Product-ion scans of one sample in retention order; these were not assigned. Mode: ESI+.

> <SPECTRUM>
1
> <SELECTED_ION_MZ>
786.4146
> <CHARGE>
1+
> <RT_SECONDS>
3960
#Mass	Abundance
184.0016	999
392.4312	76
645.7306	37
726.6464	140
727.6714	58
767.8195	48
768.6912	34
786.4232	528
END

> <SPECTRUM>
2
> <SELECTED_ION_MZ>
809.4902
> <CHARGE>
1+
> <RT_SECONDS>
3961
#Mass	Abundance
146.9818	233
184.0735	602
185.0771	33
586.5918	34
603.5348	38
625.5149	68
626.5841	999
750.5782	340
END

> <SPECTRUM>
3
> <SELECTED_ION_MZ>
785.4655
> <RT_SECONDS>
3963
#Mass	Abundance
184.0379	589
407.4953	59
601.6968	163
602.7348	80
724.6456	82
725.6946	999
726.7689	378
766.8964	70
767.8148	191
768.6486	116
END

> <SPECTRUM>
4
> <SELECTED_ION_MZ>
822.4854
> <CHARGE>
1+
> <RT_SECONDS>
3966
#Mass	Abundance
184.0318	999
462.4173	65
554.5769	38
639.8224	64
642.7585	49
762.7443	144
763.7312	589
779.6597	33
804.0730	35
804.9343	54
END

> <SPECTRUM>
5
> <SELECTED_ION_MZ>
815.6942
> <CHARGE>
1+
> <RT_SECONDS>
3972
#Mass	Abundance
184.0214	999
185.0110	127
186.0293	34
797.8461	211
END

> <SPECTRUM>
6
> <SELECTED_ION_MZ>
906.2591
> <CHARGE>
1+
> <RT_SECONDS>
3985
#Mass	Abundance
149.0449	969
221.0845	998
225.0432	827
239.0951	405
281.0513	783
285.0098	854
299.0619	712
341.0178	981
355.0702	625
359.0286	999
END

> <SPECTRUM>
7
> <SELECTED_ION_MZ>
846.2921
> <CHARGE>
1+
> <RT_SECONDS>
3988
#Mass	Abundance
149.0450	458
184.0735	146
207.0325	128
221.0846	999
225.0432	690
239.0952	402
281.0513	349
295.1032	272
299.0619	332
355.0703	126
END

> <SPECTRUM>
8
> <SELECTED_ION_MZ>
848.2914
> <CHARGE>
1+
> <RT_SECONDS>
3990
#Mass	Abundance
149.0449	536
184.0735	999
221.0845	941
222.0853	217
223.0811	170
225.0432	705
239.0952	396
281.0512	271
295.1033	234
299.0619	266
END

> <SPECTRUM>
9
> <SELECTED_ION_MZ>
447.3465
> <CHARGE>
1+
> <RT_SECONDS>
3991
#Mass	Abundance
85.0465	205
99.0320	182
141.0330	722
148.9601	67
289.0905	999
307.1805	327
END

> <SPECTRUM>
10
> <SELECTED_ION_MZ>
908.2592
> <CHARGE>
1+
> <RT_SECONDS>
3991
#Mass	Abundance
149.0450	920
221.0845	999
225.0431	522
239.0953	432
281.0515	518
299.0626	500
341.0177	829
355.0700	890
357.0673	562
359.0288	763
END

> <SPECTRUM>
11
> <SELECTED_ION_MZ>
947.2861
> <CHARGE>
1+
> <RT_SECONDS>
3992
#Mass	Abundance
116.0169	66
131.1035	69
146.9811	146
184.0734	999
194.0651	72
264.2688	135
366.1175	68
446.2953	69
549.8176	68
605.3968	66
END

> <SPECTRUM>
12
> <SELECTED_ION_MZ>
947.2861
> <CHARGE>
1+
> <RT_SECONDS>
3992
#Mass	Abundance
764.8582	346
836.9788	240
862.8629	845
863.9119	999
872.9296	229
887.9174	343
888.8388	843
889.8664	969
930.0075	739
931.0373	508
END

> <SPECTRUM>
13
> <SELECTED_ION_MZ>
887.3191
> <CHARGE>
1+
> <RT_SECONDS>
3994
#Mass	Abundance
184.0674	296
504.4729	196
605.4267	190
703.7379	224
799.6781	203
826.9664	712
827.7872	999
828.7266	523
868.9834	524
869.7365	779
END

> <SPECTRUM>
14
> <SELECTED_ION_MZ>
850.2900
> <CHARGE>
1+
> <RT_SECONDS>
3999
#Mass	Abundance
184.0228	331
221.1224	49
292.2867	62
297.1334	48
371.2561	54
666.8198	57
667.8013	57
670.8761	90
790.7753	999
791.7565	558
END

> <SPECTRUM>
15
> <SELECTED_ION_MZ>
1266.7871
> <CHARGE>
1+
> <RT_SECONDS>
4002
#Mass	Abundance
600.4720	560
613.4769	358
769.8835	343
926.7455	360
1035.3038	433
1054.3474	341
1136.3406	442
1206.1622	454
1207.5059	602
1248.9390	999
END

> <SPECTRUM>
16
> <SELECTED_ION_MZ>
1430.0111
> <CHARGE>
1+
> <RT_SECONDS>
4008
#Mass	Abundance
504.4679	481
577.7483	487
618.6920	394
850.6522	544
851.6765	999
852.6238	512
854.8181	679
878.7069	504
1394.8635	521
1412.2593	888
END

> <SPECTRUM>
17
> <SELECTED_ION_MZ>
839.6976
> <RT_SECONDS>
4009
#Mass	Abundance
184.0011	999
656.5457	112
698.7484	80
754.7144	57
762.6016	189
779.7474	148
780.7277	934
792.6757	395
821.8958	336
822.8448	50
END

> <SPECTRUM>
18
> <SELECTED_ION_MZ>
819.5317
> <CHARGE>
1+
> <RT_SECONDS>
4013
#Mass	Abundance
95.0853	49
109.1008	40
125.0001	35
184.0735	999
185.0772	180
186.0778	105
322.0148	70
636.6269	42
760.6210	44
END

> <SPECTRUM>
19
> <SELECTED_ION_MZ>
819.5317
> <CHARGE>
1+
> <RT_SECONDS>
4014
#Mass	Abundance
184.0314	172
322.0722	174
463.4980	999
634.6464	179
678.6055	54
759.6465	80
760.6650	570
761.6330	68
801.7851	165
802.6776	140
END

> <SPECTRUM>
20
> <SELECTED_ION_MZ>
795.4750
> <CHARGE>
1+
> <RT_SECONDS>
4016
#Mass	Abundance
184.0267	531
421.4969	172
612.7562	98
654.7275	170
735.6799	999
736.6875	865
738.7968	72
739.7999	60
777.8745	84
778.6668	57
END

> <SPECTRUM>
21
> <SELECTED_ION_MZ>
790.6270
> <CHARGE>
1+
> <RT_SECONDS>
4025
#Mass	Abundance
183.9825	999
184.9866	133
185.9595	39
605.6244	469
649.6550	77
666.6671	91
772.7466	71
END

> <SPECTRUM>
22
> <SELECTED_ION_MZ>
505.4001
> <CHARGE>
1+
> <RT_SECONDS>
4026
#Mass	Abundance
165.1713	130
209.1084	103
227.2495	145
283.1264	101
291.3157	111
429.2294	127
487.0020	275
487.6960	999
488.4633	218
497.0735	289
END

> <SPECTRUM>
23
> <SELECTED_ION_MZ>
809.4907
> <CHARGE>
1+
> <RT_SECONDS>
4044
#Mass	Abundance
339.9955	161
417.4805	540
435.4670	999
749.6529	42
750.6961	125
791.5089	44
792.4465	132
END

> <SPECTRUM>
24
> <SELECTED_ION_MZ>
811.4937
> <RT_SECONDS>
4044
#Mass	Abundance
146.9818	276
184.0736	999
340.0061	43
605.5535	99
627.5286	176
627.5939	138
628.5346	124
751.4990	86
751.6100	92
752.6143	65
END

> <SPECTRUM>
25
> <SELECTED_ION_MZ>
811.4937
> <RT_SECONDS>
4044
#Mass	Abundance
184.0784	106
340.0460	75
342.0608	81
417.5094	266
435.5198	519
627.7262	120
751.6707	999
752.7097	528
793.3885	110
794.5670	134
END

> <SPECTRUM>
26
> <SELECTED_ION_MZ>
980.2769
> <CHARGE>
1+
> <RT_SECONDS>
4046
#Mass	Abundance
149.0449	901
221.0845	997
225.0431	696
281.0512	999
285.0095	411
299.0618	955
341.0177	937
355.0701	966
359.0286	905
415.0367	520
END

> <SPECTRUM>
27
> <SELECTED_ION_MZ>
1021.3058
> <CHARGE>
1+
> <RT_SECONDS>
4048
#Mass	Abundance
330.9644	353
496.7115	492
497.7333	488
524.8528	957
525.8014	439
961.2119	689
961.8300	784
962.7578	990
1003.1008	461
1004.0340	999
END

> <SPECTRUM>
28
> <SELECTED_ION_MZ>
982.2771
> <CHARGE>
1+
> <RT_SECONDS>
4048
#Mass	Abundance
149.0449	999
221.0844	998
225.0431	745
239.0950	460
281.0510	905
285.0097	391
299.0616	947
341.0173	772
355.0703	814
359.0283	746
END

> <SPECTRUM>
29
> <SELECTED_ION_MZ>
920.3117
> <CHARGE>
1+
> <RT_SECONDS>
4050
#Mass	Abundance
149.0450	479
184.0736	361
207.0327	147
221.0847	999
225.0433	741
239.0953	403
281.0515	393
295.1034	219
299.0620	363
355.0706	127
END

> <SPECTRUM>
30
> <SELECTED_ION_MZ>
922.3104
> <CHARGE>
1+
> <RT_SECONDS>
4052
#Mass	Abundance
149.0450	538
184.0734	178
221.0845	999
222.0854	211
223.0809	176
225.0432	734
226.0433	166
239.0952	411
281.0513	323
299.0616	290
END

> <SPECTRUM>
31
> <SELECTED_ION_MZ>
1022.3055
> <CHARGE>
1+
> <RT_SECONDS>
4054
#Mass	Abundance
497.6813	315
526.7873	320
689.9221	212
767.7863	228
962.9944	220
963.8818	595
964.9725	498
966.1788	200
1005.3171	807
1006.2038	999
END

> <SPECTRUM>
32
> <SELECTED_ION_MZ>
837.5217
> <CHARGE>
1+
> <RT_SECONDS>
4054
#Mass	Abundance
146.9818	436
184.0734	488
185.0777	53
614.6188	70
632.6328	43
652.5982	56
653.6027	319
654.6135	999
778.6051	87
END

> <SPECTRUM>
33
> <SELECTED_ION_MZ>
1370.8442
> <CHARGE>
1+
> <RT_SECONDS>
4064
#Mass	Abundance
744.8000	125
756.7736	118
821.9209	138
939.9005	137
951.9908	255
1034.3019	129
1118.0004	246
1335.9315	100
1353.1522	271
1354.2156	999
END

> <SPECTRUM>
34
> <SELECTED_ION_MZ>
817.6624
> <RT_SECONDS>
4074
#Mass	Abundance
183.9902	999
184.9927	242
185.9658	57
676.6223	37
758.6898	36
799.8087	214
END

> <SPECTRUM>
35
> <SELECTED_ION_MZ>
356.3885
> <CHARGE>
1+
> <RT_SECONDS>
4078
#Mass	Abundance
338.3933	999
339.3598	161
356.3921	662
END

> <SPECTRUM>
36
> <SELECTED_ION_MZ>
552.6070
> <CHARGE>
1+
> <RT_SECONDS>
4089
#Mass	Abundance
270.3183	44
297.3570	188
352.4240	73
496.4745	78
533.7264	351
534.7328	999
535.6945	529
END

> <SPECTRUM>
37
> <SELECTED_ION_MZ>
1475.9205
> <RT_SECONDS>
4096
#Mass	Abundance
601.6235	296
603.5597	452
855.7325	417
871.6672	154
873.6689	999
875.7291	359
881.7323	378
899.4965	890
901.7192	393
1444.1804	147
END

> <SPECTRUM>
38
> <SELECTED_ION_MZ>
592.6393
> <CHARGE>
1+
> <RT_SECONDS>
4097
#Mass	Abundance
256.2761	166
270.3177	60
284.2889	895
312.3743	999
340.3723	338
341.3492	53
532.6924	46
564.9016	58
574.6927	454
575.5502	178
END

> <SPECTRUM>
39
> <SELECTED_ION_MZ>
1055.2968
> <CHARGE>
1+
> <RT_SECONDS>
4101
#Mass	Abundance
149.0450	986
221.0846	999
225.0433	721
239.0948	368
281.0510	738
285.0101	465
299.0620	798
341.0177	475
355.0703	867
359.0288	559
END

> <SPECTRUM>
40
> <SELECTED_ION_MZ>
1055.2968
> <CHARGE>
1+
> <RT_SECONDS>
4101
#Mass	Abundance
149.0449	999
221.0844	831
225.0433	758
281.0509	758
285.0097	640
299.0618	749
341.0180	436
344.9760	298
355.0699	447
359.0279	419
END

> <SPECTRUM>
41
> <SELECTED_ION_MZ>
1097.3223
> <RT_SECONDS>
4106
#Mass	Abundance
859.0134	258
1035.1545	294
1037.1222	661
1038.1849	410
1039.2518	391
1060.4897	256
1061.7157	290
1062.6058	308
1079.1709	999
1080.1625	546
END

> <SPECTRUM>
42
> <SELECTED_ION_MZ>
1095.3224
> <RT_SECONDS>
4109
#Mass	Abundance
490.3981	427
491.5555	315
935.7693	180
1034.2936	220
1035.3837	242
1036.1707	267
1049.1764	210
1063.2620	174
1077.1292	999
1078.2295	808
END

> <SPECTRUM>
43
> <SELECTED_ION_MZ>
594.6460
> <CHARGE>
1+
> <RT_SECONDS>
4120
#Mass	Abundance
239.2537	83
295.3228	187
298.3628	64
300.3652	843
301.3610	101
323.3879	123
552.7192	65
575.7976	70
576.7801	887
577.6958	999
END

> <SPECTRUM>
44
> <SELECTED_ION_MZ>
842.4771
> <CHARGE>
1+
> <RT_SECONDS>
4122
#Mass	Abundance
184.0735	999
185.0773	103
842.4754	133
END

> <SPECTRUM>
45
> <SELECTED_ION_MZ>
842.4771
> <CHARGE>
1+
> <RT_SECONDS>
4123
#Mass	Abundance
184.0034	999
184.9706	136
521.7457	40
522.5934	65
572.6047	52
783.7626	71
784.7873	52
824.9621	100
825.9614	217
826.8883	157
END

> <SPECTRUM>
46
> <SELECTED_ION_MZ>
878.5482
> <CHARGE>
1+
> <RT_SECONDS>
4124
#Mass	Abundance
493.4843	261
640.5683	342
695.7413	284
737.8765	554
796.8997	349
818.7787	328
819.7386	493
835.9235	493
860.0388	283
860.9620	999
END

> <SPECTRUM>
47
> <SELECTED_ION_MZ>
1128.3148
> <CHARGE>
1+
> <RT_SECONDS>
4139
#Mass	Abundance
149.0449	841
221.0845	999
225.0432	682
281.0512	792
285.0098	535
299.0619	706
341.0178	685
355.0704	871
356.0706	395
359.0284	698
END

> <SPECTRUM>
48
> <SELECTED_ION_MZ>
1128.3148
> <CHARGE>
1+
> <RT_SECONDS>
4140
#Mass	Abundance
149.0448	625
221.0843	869
225.0429	650
239.0949	362
281.0511	689
285.0096	415
299.0616	650
341.0175	665
355.0699	999
359.0283	683
END

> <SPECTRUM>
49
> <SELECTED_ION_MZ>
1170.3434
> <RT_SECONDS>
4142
#Mass	Abundance
838.7581	204
1057.2195	224
1097.0974	171
1108.3223	249
1110.2128	500
1111.1235	161
1126.9357	173
1152.3995	974
1153.1624	183
1170.3409	999
END

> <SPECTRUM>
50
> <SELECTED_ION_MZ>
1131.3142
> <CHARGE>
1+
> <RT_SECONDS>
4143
#Mass	Abundance
149.0448	999
221.0845	786
225.0430	839
239.0950	310
281.0512	730
282.0519	316
285.0094	620
299.0618	684
341.0174	436
359.0283	529
END

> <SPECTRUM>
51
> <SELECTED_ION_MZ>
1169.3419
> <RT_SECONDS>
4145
#Mass	Abundance
546.5131	194
586.5692	168
675.5247	178
981.2326	158
995.2690	178
1108.6818	191
1134.8135	166
1139.4756	212
1151.2140	999
1159.9846	158
END

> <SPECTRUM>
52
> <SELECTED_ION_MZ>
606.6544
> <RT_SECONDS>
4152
#Mass	Abundance
284.2941	405
300.3590	163
338.3636	101
356.4312	479
495.3419	153
546.5452	73
551.3984	999
564.6904	87
588.6479	641
589.6780	693
END

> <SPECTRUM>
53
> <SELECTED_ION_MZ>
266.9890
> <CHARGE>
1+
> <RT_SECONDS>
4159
#Mass	Abundance
123.1198	93
139.0232	65
169.0918	344
203.1530	144
207.1408	244
211.2065	89
221.1864	179
225.1318	77
231.2282	86
249.1545	999
END

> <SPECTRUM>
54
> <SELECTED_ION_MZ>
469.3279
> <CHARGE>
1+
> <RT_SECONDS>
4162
#Mass	Abundance
329.2524	215
409.3282	189
430.5001	869
439.4622	999
440.4297	138
450.6533	98
451.3878	404
452.3999	359
460.4357	578
461.4982	113
END

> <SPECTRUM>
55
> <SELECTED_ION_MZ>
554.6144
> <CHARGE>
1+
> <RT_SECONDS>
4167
#Mass	Abundance
283.3201	42
296.3322	765
297.3352	999
298.3386	126
300.3266	93
301.3298	115
325.3667	36
535.6024	425
536.6061	120
554.6157	659
END

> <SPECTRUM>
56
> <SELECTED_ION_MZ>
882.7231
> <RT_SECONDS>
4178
#Mass	Abundance
535.6755	319
537.5793	813
561.6094	355
563.6034	599
741.8241	756
797.7964	313
823.7859	598
839.8646	485
864.8470	781
865.8240	999
END

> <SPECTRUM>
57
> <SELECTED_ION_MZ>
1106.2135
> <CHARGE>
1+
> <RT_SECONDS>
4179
#Mass	Abundance
296.3316	61
297.3351	38
552.6090	601
553.6117	999
554.6147	440
555.6163	43
END

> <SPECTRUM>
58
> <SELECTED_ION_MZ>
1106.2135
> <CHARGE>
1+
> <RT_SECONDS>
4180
#Mass	Abundance
552.9625	895
553.6437	999
554.4297	307
END

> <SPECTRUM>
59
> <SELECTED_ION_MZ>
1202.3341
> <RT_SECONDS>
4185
#Mass	Abundance
267.0320	168
281.1201	406
341.0900	448
355.1487	474
415.0806	160
429.2160	752
503.2015	495
552.6817	318
650.8182	999
1184.4113	290
END

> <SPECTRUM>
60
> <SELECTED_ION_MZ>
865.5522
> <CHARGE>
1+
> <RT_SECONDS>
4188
#Mass	Abundance
340.0095	146
473.5557	699
491.5693	999
805.7519	178
806.7620	100
848.4241	132
END

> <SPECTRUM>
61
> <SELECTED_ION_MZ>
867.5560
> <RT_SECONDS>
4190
#Mass	Abundance
473.5551	427
474.5673	335
491.5970	723
492.5991	344
493.5803	999
782.7391	551
807.8993	625
808.9037	299
809.8026	606
850.0134	482
END

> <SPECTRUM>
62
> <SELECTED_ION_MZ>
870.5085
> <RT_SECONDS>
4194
#Mass	Abundance
313.3094	117
523.6373	197
547.6100	90
549.6021	931
551.6302	982
597.6080	376
599.7161	290
601.7596	150
603.7830	196
853.8047	999
END

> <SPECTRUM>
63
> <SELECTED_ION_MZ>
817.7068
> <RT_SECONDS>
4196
#Mass	Abundance
183.9888	999
184.9877	216
185.9561	64
799.7986	248
END

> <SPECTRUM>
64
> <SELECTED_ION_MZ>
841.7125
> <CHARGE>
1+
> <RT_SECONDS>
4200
#Mass	Abundance
184.0168	999
756.7369	30
781.7607	60
782.7824	150
783.8979	136
823.8529	357
END

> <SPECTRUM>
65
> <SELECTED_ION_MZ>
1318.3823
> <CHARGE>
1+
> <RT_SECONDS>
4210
#Mass	Abundance
710.7106	186
847.4562	265
977.0735	228
1109.0715	281
1215.8970	266
1258.1000	352
1274.3900	200
1301.0911	999
1301.8263	182
1302.6067	326
END

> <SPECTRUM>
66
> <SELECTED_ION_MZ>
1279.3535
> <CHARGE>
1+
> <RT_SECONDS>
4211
#Mass	Abundance
281.0800	432
325.1095	419
342.1170	375
355.1796	999
356.1677	577
357.1198	360
429.0339	767
430.1906	626
431.2029	619
1261.3237	403
END

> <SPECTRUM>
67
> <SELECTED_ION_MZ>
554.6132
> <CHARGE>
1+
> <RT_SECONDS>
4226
#Mass	Abundance
296.3319	323
297.3352	420
298.3385	50
300.3266	38
301.3297	48
535.6021	228
536.6058	57
554.6152	999
END

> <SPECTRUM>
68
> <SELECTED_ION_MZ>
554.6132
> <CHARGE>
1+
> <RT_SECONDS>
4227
#Mass	Abundance
535.8328	999
536.8728	33
END

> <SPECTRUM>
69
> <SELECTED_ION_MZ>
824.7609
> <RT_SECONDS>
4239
#Mass	Abundance
184.0734	999
524.4753	217
525.4784	222
549.4874	164
550.4913	560
551.4949	707
552.5071	279
553.5103	320
578.5215	183
579.5256	264
END

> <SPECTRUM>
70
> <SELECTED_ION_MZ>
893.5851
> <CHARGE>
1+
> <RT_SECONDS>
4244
#Mass	Abundance
340.1012	100
501.5958	845
518.9885	71
519.6693	999
636.6516	50
808.7918	85
833.8866	33
834.8139	40
875.1598	65
876.1953	189
END

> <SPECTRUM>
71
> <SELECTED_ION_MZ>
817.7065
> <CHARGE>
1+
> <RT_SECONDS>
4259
#Mass	Abundance
184.0138	999
184.9878	223
186.0032	69
560.6613	35
799.7299	286
END

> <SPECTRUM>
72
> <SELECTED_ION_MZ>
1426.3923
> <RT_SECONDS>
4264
#Mass	Abundance
341.0768	552
355.1400	447
429.1848	999
430.4085	390
503.1690	210
505.1594	228
877.7124	209
1352.8776	246
1368.0651	204
1408.6281	401
END

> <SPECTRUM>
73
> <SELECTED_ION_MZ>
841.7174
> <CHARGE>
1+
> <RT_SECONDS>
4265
#Mass	Abundance
184.0015	999
557.5734	55
559.5645	97
571.6617	105
573.7114	131
585.6082	371
587.6396	82
599.6476	102
782.7348	138
823.8250	455
END

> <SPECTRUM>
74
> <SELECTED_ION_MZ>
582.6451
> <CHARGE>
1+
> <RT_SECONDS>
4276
#Mass	Abundance
563.8565	999
564.8684	93
END

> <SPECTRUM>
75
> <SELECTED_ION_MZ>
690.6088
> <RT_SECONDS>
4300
#Mass	Abundance
184.0737	115
284.2950	83
312.3261	831
340.3573	999
354.3695	32
368.3885	82
526.0921	30
687.3105	31
END

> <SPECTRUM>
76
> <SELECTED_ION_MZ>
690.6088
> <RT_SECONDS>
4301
#Mass	Abundance
312.3018	741
340.4157	999
368.4462	98
369.4566	175
370.3499	272
371.4380	163
549.6418	83
655.7364	61
672.7609	310
673.6290	409
END

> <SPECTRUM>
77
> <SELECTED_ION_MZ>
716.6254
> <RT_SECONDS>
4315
#Mass	Abundance
369.3611	427
370.3663	999
371.3674	562
575.6542	49
658.6808	37
698.9853	112
699.7119	280
END

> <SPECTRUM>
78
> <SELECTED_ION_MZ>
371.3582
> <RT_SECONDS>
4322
#Mass	Abundance
147.0849	356
234.2199	327
244.2401	363
245.2802	340
259.1681	999
268.2379	406
289.3241	329
314.1960	361
353.4108	597
355.1232	442
END

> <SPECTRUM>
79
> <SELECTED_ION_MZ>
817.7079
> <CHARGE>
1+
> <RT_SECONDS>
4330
#Mass	Abundance
183.9330	999
184.9713	214
185.9387	86
799.7538	299
END

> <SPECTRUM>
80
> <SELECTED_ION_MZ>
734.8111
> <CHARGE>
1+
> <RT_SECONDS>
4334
#Mass	Abundance
183.9052	159
717.0112	200
717.8328	999
END

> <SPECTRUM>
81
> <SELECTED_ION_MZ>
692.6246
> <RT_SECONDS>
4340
#Mass	Abundance
184.0428	60
369.3350	105
370.3851	362
371.3950	153
580.8048	39
632.6106	51
657.6055	57
660.6715	33
674.8277	332
675.7668	999
END

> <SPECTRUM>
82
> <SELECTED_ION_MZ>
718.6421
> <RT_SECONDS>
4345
#Mass	Abundance
184.0733	600
340.3572	999
577.5182	95
END

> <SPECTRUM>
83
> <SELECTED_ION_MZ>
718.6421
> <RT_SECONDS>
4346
#Mass	Abundance
184.0242	114
351.2731	51
369.4202	456
370.4324	999
371.4386	659
577.6844	268
658.8469	32
699.9380	65
700.9482	150
701.7916	253
END

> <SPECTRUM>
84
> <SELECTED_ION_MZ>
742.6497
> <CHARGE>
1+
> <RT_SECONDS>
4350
#Mass	Abundance
144.8981	236
184.0733	999
278.0432	240
342.7166	269
355.1331	228
516.5463	256
610.6702	368
611.6805	863
682.4415	242
739.2949	241
END

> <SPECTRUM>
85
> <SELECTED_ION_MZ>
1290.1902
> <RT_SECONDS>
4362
#Mass	Abundance
487.1843	256
543.3694	435
725.7364	544
726.7527	222
907.8555	373
908.7767	193
1090.7389	214
1230.2850	294
1271.6212	256
1272.5408	999
END

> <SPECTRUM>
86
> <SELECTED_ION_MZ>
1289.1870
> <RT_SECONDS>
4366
#Mass	Abundance
431.2181	421
487.3885	357
543.4111	555
724.9502	365
725.7567	741
907.7931	363
910.2262	357
1253.3293	814
1270.6641	449
1271.5549	999
END

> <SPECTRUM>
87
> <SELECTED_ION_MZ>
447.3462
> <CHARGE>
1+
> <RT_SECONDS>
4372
#Mass	Abundance
85.0469	208
99.0322	174
141.0533	763
149.0038	71
289.0812	999
307.1866	331
429.4619	37
END

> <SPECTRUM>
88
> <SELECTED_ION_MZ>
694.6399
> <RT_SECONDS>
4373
#Mass	Abundance
257.3158	31
311.3414	52
327.3644	158
370.4063	999
636.6414	52
676.2260	78
677.0428	201
677.7993	337
END

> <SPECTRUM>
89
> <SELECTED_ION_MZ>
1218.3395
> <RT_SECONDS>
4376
#Mass	Abundance
608.8664	553
609.7819	999
610.7196	485
END

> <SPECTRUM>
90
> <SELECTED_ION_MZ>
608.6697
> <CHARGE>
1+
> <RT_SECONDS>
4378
#Mass	Abundance
296.4431	196
352.5353	286
590.8513	999
591.8402	195
END

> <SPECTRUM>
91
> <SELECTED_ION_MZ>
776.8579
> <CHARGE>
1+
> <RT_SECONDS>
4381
#Mass	Abundance
169.1591	32
197.1392	32
370.4498	37
392.4469	37
759.0934	209
759.9578	999
END

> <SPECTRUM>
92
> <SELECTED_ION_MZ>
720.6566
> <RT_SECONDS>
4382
#Mass	Abundance
183.9775	364
352.3410	48
353.2887	55
369.4138	437
370.3710	999
371.3970	478
579.7144	50
608.8133	70
702.5970	207
703.8488	505
END

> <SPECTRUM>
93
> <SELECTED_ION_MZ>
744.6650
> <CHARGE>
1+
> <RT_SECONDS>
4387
#Mass	Abundance
109.1009	35
184.0735	999
375.1444	92
376.1483	47
603.5338	180
END

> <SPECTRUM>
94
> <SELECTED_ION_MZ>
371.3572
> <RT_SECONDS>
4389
#Mass	Abundance
135.1169	9
136.1208	9
148.1202	12
150.1354	8
162.1352	9
176.1508	11
244.2140	13
245.2197	10
352.3936	12
371.3586	999
END

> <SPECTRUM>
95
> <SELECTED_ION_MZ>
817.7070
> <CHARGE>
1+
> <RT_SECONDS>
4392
#Mass	Abundance
183.9900	999
184.9541	211
185.9887	84
799.1639	39
799.8129	324
END

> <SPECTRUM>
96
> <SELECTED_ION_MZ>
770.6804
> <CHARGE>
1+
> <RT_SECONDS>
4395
#Mass	Abundance
95.0856	76
109.1003	55
146.9832	70
184.0733	999
269.2107	55
369.3521	162
386.4478	53
491.7990	56
629.5485	87
711.5234	115
END

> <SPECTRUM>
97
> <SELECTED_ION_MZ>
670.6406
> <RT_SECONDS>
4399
#Mass	Abundance
371.4209	971
425.4104	188
553.1545	379
553.8011	999
592.8463	175
610.7130	217
628.5830	170
652.5966	695
653.6587	740
654.8751	183
END

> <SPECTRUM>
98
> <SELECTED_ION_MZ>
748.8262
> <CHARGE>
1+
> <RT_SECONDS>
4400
#Mass	Abundance
184.0277	999
184.8812	44
364.4023	59
730.9744	102
731.9061	125
END

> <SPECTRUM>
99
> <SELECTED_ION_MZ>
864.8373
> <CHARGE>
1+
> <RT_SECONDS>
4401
#Mass	Abundance
160.0088	55
184.0736	999
201.0648	50
254.9000	56
260.0414	49
464.9329	50
531.4661	54
565.5106	67
577.5173	67
790.5156	52
END

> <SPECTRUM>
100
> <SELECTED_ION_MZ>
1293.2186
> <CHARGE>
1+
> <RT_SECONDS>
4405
#Mass	Abundance
1039.9698	250
1042.0109	400
1231.5009	241
1233.4799	589
1238.3074	239
1247.4149	249
1257.4584	233
1258.9720	399
1274.5702	312
1275.3840	999
END

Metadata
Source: Homo sapiens
Mass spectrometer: LTQ Orbitrap Velos
This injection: material: primary lung fibroblasts; time: 36 h; method: lipidomics LC-MS/MS, positive mode, HSS T3, LTQ Orbitrap Velos; treatment: icMERS-CoV infection
Data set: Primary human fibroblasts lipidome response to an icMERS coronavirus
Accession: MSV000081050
